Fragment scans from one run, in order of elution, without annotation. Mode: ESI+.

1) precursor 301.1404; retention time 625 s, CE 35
173.0081 : 12, 199.1848 : 5, 209.0189 : 4, 232.9262 : 73, 245.1306 : 52, 254.9533 : 100, 260.0064 : 53, 269.0461 : 7, 278.0491 : 6, 283.0706 : 53.

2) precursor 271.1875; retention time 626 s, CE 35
134.9511 : 30, 147.0508 : 14, 154.9488 : 7, 185.1187 : 7, 189.1145 : 7, 203.0553 : 15, 211.0249 : 10, 225.0763 : 28, 229.2286 : 16, 253.0354 : 100.

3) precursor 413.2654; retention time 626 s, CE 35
171.0659 : 5, 188.9445 : 8, 301.0955 : 100.

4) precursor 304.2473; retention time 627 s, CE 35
165.1461 : 6, 199.0628 : 13, 236.1316 : 50, 236.9421 : 49, 258.2352 : 11, 262.8840 : 29, 263.8734 : 5, 283.7488 : 19, 286.9350 : 100.

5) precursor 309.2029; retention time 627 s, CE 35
110.9698 : 40, 117.0823 : 17, 221.2513 : 100, 249.0826 : 53, 249.9227 : 16, 251.1715 : 68, 262.7410 : 14, 264.9436 : 15, 273.7310 : 12, 291.1344 : 61.

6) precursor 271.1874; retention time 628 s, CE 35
133.1297 : 5, 134.9148 : 39, 147.1371 : 13, 187.0787 : 6, 202.9929 : 15, 211.0817 : 11, 225.0314 : 42, 229.2263 : 8, 243.0266 : 6, 252.9816 : 100.

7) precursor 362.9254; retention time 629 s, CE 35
226.9683 : 100.

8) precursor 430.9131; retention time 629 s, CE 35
226.8427 : 16, 294.8720 : 18, 362.7751 : 100.

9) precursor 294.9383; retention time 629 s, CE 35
226.9768 : 100.

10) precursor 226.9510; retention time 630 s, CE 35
90.8315 : 9, 158.8688 : 100.

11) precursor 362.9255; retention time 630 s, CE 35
226.8867 : 100.

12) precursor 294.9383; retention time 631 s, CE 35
226.8489 : 100.

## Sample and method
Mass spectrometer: LTQ-FT (Thermo Fisher Scientific)
Sample: blank injection
Title: LC-MS analysis of parsley
